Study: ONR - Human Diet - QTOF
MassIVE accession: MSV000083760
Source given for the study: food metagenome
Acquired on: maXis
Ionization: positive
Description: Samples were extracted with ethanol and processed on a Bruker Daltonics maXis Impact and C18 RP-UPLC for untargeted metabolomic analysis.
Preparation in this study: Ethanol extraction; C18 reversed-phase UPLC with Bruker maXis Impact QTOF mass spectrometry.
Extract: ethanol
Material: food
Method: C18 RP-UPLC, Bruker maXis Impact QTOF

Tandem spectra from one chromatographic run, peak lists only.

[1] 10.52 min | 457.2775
193.080/4
237.109/5
255.125/5
265.143/3
297.170/3
454.335/3
455.239/3
455.344/4
457.276/100

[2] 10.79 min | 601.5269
123.042/3
181.084/2
195.098/2
223.096/3
237.112/1
251.127/2
310.311/1
341.148/1
557.501/3
598.578/1
598.630/3
599.272/2
599.502/9
601.528/100

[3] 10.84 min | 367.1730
179.070/44
181.087/40
183.060/37
193.087/37
209.078/51
223.091/35
235.131/35
237.107/100
251.127/42
307.150/52
309.136/39
365.191/57
365.226/38
367.170/60

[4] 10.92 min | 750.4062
184.075/5
709.382/100
710.382/45
711.381/50
712.385/19
713.389/4

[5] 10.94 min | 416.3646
150.068/22
151.075/100
152.080/16
191.107/22
416.363/26

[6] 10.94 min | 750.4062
184.073/4
709.382/100
710.383/50
711.380/53
712.381/21
713.384/5

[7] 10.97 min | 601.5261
166.060/3
181.084/3
235.128/3
253.104/2
255.120/3
405.264/3
598.452/38
598.627/3
599.322/2
599.395/3
599.459/15
599.525/9
599.633/3
601.526/100

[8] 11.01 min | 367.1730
169.046/23
221.116/23
223.091/28
237.109/34
265.106/24
293.134/24
307.155/44
309.172/21
365.194/100
367.170/38

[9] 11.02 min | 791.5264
146.985/7
184.073/100
185.078/9
186.073/6
195.005/10
209.077/6
511.288/13
512.296/4
535.293/18
615.497/7
788.605/9
789.501/4
789.568/5
791.527/100

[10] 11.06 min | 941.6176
278.152/3
339.289/3
659.380/3
685.387/4
941.619/100

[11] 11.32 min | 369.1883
123.040/45
163.073/49
181.082/42
183.062/96
209.079/35
237.108/100
279.154/38
285.013/40
295.152/46
309.163/43
324.324/35
367.173/93

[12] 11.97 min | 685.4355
685.435/100

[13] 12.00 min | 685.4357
685.435/100

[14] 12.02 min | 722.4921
495.265/13
496.268/5
551.329/11
552.333/6
578.520/4
607.395/11
608.400/4
663.457/6
685.435/100
686.442/29

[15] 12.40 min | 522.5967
123.041/4
197.079/4
209.076/4
221.117/4
223.112/3
235.133/5
261.144/3
279.123/3
349.198/3
351.177/5
507.417/3
519.266/3
519.345/4
522.597/100

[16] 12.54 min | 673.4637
123.042/6
183.174/4
383.318/15
384.324/4
405.295/6
406.304/5
439.378/15
440.380/4
461.363/5
605.473/100
606.475/43
607.483/7

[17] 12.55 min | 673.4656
90.979/7
137.057/7
197.084/8
253.142/7
309.169/7
329.154/7
383.318/17
405.304/13
439.378/8
605.477/100
606.475/27
607.477/11
670.426/8
671.606/8

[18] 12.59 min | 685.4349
193.087/4
195.101/5
209.079/5
235.132/7
239.127/5
255.120/4
341.165/6
351.175/4
437.209/4
683.317/4
683.431/7
683.492/5
683.643/9
685.436/100

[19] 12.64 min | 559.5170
123.042/8
137.057/5
173.079/4
181.082/6
195.098/4
221.116/4
235.124/4
557.300/5
557.404/6
557.501/6
559.519/100

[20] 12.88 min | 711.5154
295.152/4
643.525/100
644.529/45
645.534/12

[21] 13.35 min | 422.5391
84.961/10
112.989/16
116.985/13
131.002/100
149.013/42
167.023/10
174.898/9
188.914/14
214.920/19
232.927/19
250.935/14
298.987/10

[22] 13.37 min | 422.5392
112.992/18
131.002/100
149.012/36
167.028/12
174.901/12
214.920/19
230.893/8
250.939/8
311.949/8
331.959/9
355.192/8
372.799/7
393.976/17

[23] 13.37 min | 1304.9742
622.025/5
683.952/23
685.954/8
701.960/100
702.966/15
703.958/42
704.967/5
711.954/17
713.959/10
1304.973/18

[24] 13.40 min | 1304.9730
683.950/19
685.954/7
701.962/100
702.969/12
703.961/42
704.961/7
711.958/20
713.951/6
1304.973/21

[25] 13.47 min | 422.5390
82.980/5
98.975/10
112.992/16
123.998/4
131.002/100
149.012/36
167.023/10
204.893/4
287.946/5
311.940/5
331.954/7
351.966/6
393.969/9
413.982/5

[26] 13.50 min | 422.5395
82.980/4
98.975/7
100.990/5
112.991/19
131.002/100
132.005/5
149.013/47
167.023/7
250.916/6
289.948/4
351.959/8
357.208/4
373.979/5
393.977/6

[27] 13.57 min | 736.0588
115.036/6
131.000/20
149.013/8
167.020/7
377.018/10
602.029/6
622.028/33
623.029/4
644.011/100
645.016/16

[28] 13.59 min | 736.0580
115.036/8
131.002/16
149.012/12
377.017/13
622.029/40
623.027/7
644.009/100
645.016/14

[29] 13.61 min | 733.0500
115.036/10
131.002/19
149.012/11
377.017/15
602.019/4
622.028/41
623.037/9
644.009/100
645.016/11

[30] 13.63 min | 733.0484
115.037/20
131.002/29
149.012/17
167.022/8
377.016/27
602.031/8
622.025/90
623.028/8
624.045/5
644.010/100
645.009/10

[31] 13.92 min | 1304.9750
683.956/13
685.951/11
701.960/100
702.963/12
703.958/39
704.965/8
711.957/24
713.961/10
1304.971/18

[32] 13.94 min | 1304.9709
683.953/21
685.949/10
701.963/100
702.966/9
703.959/37
704.965/6
711.954/19
713.951/9
1304.967/15

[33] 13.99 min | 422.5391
82.980/8
98.974/10
100.993/6
112.991/22
131.002/100
149.013/67
167.023/11
269.939/6
331.953/10
353.954/8
391.980/7
393.972/13
413.984/8
415.973/10

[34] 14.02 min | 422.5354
82.980/10
90.978/9
98.974/18
112.992/13
131.001/100
149.012/75
167.020/16
325.950/8
331.949/12
373.959/10
